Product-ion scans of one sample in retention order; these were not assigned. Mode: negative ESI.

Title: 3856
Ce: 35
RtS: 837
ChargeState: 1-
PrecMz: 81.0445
mzs: [81.0446, 65.0133, 64.0181, 78.9578, 78.0239]
intensities: [100, 16, 5, 2, 1]

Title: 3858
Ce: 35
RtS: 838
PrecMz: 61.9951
mzs: [61.9872, 61.9952]
intensities: [100, 23]

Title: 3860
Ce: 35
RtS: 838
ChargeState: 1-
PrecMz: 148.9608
mzs: [148.9610, 74.9926, 87.0076, 75.9933, 90.9701, 106.0398, 90.9323, 71.0502]
intensities: [100, 57, 2, 1, 1, 1, 1, 1]

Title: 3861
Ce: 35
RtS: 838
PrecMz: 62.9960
mzs: [62.9961, 60.9919]
intensities: [100, 1]

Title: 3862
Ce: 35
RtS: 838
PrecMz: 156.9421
mzs: [90.9701, 93.0527, 74.9926, 130.0400, 156.9424, 133.9841, 92.0493, 115.0289, 65.0133, 79.9800, 134.9603, 78.9721]
intensities: [100, 22, 11, 7, 6, 5, 4, 2, 2, 2, 1, 1]

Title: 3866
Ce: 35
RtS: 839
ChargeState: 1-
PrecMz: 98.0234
mzs: [98.0236, 70.9515, 74.0003, 75.0789, 70.9491]
intensities: [100, 4, 3, 3, 3]

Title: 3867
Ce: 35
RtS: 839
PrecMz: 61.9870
mzs: [61.9872, 61.9952, 60.9919]
intensities: [100, 25, 1]

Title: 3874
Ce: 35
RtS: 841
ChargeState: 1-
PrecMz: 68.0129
mzs: [68.0130, 50.0024, 65.9973]
intensities: [100, 34, 3]

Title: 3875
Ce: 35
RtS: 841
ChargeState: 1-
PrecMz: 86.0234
mzs: [86.0236, 70.5978, 67.7264, 67.7182, 51.6598, 82.3459, 82.9148]
intensities: [100, 12, 11, 11, 11, 10, 10]

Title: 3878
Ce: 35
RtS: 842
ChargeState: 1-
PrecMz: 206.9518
mzs: [206.9519, 132.9832, 74.9926, 126.9041, 140.9646, 148.9611, 188.9413]
intensities: [100, 7, 2, 1, 1, 1, 1]

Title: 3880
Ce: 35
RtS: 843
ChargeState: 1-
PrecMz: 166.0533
mzs: [166.0536, 79.9562, 80.9639, 124.0508, 97.0396, 74.9925, 150.0084, 82.0398, 68.9947, 110.0432, 81.0445, 161.0039, 121.9625]
intensities: [100, 48, 4, 4, 3, 2, 2, 1, 1, 1, 1, 1, 1]

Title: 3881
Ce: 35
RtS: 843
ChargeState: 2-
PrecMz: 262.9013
mzs: [222.9144, 249.9115, 156.9422, 280.9203, 217.3732, 258.9285, 134.0465, 236.9209, 74.9926, 306.8996, 250.4127, 278.8723, 258.4290, 224.9476, 206.9374, 245.9383, 271.4192, 180.9578, 70.7337, 262.9012, 271.9192, 267.2902, 288.9012, 430.8851, 381.6867, 70.7561, 421.5919, 73.8437, 206.9514, 327.3542, 67.8734, 64.5808, 84.5061, 371.8355, 259.4283, 104.6261]
intensities: [100, 96, 40, 38, 38, 37, 37, 32, 27, 23, 22, 21, 18, 14, 13, 13, 11, 11, 10, 10, 10, 9, 9, 9, 8, 8, 8, 8, 7, 7, 7, 7, 7, 7, 7, 7]

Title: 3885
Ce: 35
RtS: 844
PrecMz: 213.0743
mzs: [213.0780, 64.9690, 149.1155, 63.9612, 147.0999, 142.0043, 141.0005, 93.0527, 92.0493, 136.0428, 157.0152, 148.1123, 156.0115, 137.0462, 65.9684, 146.0967, 66.9648, 65.9570]
intensities: [100, 22, 11, 10, 7, 4, 4, 3, 3, 3, 2, 2, 2, 2, 1, 1, 1, 1]

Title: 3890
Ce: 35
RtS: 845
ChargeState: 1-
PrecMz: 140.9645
mzs: [74.9926, 63.9612, 140.9648, 75.9934]
intensities: [100, 4, 2, 1]

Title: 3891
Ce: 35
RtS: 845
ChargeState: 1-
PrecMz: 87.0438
mzs: [87.0440, 83.1110, 76.9093, 55.0207]
intensities: [100, 4, 4, 4]

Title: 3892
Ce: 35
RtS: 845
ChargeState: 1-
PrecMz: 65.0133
mzs: [65.0133, 64.0055, 64.9692, 63.9612]
intensities: [100, 2, 1, 1]

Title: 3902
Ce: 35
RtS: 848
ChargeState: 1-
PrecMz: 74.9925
mzs: [74.9926, 59.9661]
intensities: [100, 1]

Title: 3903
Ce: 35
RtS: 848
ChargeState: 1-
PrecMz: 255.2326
mzs: [255.2329, 241.9231, 78.9578, 74.9926, 214.9328, 241.9110, 215.9433, 228.9335, 148.9611, 76.9898, 228.9216, 73.8773, 188.9543, 207.9483]
intensities: [100, 2, 1, 1, 1, 1, 1, 1, 1, 1, 1, 1, 1, 1]

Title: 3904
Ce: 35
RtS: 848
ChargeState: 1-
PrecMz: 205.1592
mzs: [205.1593, 148.9608, 74.9925, 189.1280]
intensities: [100, 1, 1, 1]

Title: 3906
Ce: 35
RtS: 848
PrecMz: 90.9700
mzs: [90.9701, 74.9896, 50.0024, 59.9660, 64.0180]
intensities: [100, 9, 3, 1, 1]

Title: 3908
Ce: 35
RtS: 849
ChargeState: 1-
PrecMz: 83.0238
mzs: [83.0238, 65.0133]
intensities: [100, 1]

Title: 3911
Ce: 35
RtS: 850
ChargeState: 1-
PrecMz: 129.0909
mzs: [129.0911, 65.0134, 64.8961, 64.8863, 76.9224]
intensities: [100, 32, 19, 18, 18]

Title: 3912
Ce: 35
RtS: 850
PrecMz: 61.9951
mzs: [61.9872, 61.9952]
intensities: [100, 26]

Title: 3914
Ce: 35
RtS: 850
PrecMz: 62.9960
mzs: [62.9962, 60.9920]
intensities: [100, 1]

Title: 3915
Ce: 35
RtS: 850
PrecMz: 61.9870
mzs: [61.9872, 61.9952]
intensities: [100, 27]

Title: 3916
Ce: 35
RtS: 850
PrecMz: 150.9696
mzs: [71.0126, 150.9696, 80.9640, 76.9901]
intensities: [100, 15, 4, 2]

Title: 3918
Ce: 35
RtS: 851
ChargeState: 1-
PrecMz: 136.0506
mzs: [136.0505, 96.0317, 109.0394, 118.0402, 106.0397, 55.0540, 101.9231, 78.9579, 67.0292, 61.9874, 63.9612, 81.0448, 94.0726]
intensities: [100, 47, 41, 28, 25, 24, 23, 22, 22, 22, 20, 19, 18]

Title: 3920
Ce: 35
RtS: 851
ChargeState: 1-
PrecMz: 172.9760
mzs: [132.9833, 172.9761, 74.9926, 154.9589, 90.9702, 154.9469, 132.0556, 146.0351, 65.0134, 91.0288, 119.0239, 67.0289, 81.0447, 133.9843, 94.9793, 131.0355, 106.0398, 146.0711, 130.0401, 134.9878, 105.0447, 145.0511, 111.0805, 120.0559, 117.9459, 121.1390, 131.0607, 65.0203, 105.1241, 86.0850]
intensities: [100, 96, 57, 50, 29, 20, 11, 7, 5, 4, 3, 3, 3, 3, 2, 2, 2, 2, 2, 2, 2, 2, 2, 1, 1, 1, 1, 1, 1, 1]

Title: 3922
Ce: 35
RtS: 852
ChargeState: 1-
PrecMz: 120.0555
mzs: [120.0557, 94.9918, 65.0133, 79.0290, 61.9872, 65.9974, 105.0321]
intensities: [100, 12, 5, 4, 3, 2, 2]

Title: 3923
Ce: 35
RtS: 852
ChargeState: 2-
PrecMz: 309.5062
mzs: [78.9578, 134.0462, 158.9245, 174.9795, 96.9684, 290.9679, 211.0008, 272.9573, 192.9900, 426.0231, 241.9790, 484.9680, 221.4733, 135.0495, 254.9462, 138.9792, 328.0455, 176.9354, 175.9573, 107.0350, 212.5077, 144.9791, 309.5069, 408.0124, 569.2797, 296.4026, 261.9132, 370.9349, 375.0663, 150.9789, 540.0543, 261.4299, 135.0433, 254.9920, 70.6723, 176.5021]
intensities: [100, 89, 29, 17, 15, 14, 13, 12, 10, 5, 4, 4, 3, 3, 3, 3, 3, 3, 3, 2, 2, 2, 2, 2, 2, 2, 2, 2, 2, 1, 1, 1, 1, 1, 1, 1]

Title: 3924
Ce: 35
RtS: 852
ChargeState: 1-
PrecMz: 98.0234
mzs: [98.0235, 70.0287, 73.8332, 67.7415, 65.0129, 80.7672, 80.8619, 80.6430, 51.6981, 56.8065, 83.6070, 63.2700, 91.7809, 65.5406]
intensities: [100, 5, 3, 3, 3, 3, 3, 3, 3, 3, 3, 3, 3, 2]

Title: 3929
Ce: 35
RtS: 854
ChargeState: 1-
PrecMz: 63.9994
mzs: [63.9994, 61.9167]
intensities: [100, 3]

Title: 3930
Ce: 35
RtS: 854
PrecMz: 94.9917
mzs: [76.9688, 94.9918]
intensities: [100, 45]

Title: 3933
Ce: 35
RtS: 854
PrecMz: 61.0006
mzs: [60.9919]
intensities: [100]

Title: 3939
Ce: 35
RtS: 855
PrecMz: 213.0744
mzs: [213.0781, 64.9691, 149.1156, 63.9613, 147.0999, 142.0042, 141.0006, 93.0527, 92.0494, 136.0428, 157.0152, 137.0463, 148.1122, 156.0117, 65.9684, 66.9648, 146.0967, 65.9571]
intensities: [100, 20, 12, 9, 8, 5, 3, 3, 3, 3, 2, 2, 1, 1, 1, 1, 1, 1]

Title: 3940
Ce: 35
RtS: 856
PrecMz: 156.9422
mzs: [90.9702, 93.0527, 130.0401, 74.9926, 156.9426, 92.0494, 115.0290, 65.0133, 133.9841, 89.0134, 91.0291, 79.9800, 78.9720, 134.9604]
intensities: [100, 22, 12, 10, 5, 4, 4, 4, 3, 2, 2, 2, 2, 1]

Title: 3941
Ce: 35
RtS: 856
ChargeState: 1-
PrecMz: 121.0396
mzs: [94.9918, 121.0397, 93.0334, 65.9973, 65.0133, 71.0127, 94.0286, 94.0398, 112.0732, 59.9262, 76.9209, 65.0643]
intensities: [100, 17, 10, 5, 5, 5, 3, 3, 3, 3, 2, 2]

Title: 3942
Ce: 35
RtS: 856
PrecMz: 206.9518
mzs: [206.9520, 132.9834, 74.9927, 126.9040, 78.9578]
intensities: [100, 6, 2, 1, 1]

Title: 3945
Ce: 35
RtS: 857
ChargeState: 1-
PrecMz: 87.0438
mzs: [87.0439, 64.9526, 60.0186]
intensities: [100, 4, 4]

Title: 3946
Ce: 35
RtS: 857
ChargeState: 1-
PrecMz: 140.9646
mzs: [74.9926, 63.9612, 140.9649, 75.9934]
intensities: [100, 4, 2, 1]

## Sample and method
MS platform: Q Exactive
Preparation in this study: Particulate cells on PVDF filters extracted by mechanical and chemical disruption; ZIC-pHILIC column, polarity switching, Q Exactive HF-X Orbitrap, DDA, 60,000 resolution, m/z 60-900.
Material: standard mix of compounds in water
Run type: standard
Method: HILIC negative mode DDA
Sample: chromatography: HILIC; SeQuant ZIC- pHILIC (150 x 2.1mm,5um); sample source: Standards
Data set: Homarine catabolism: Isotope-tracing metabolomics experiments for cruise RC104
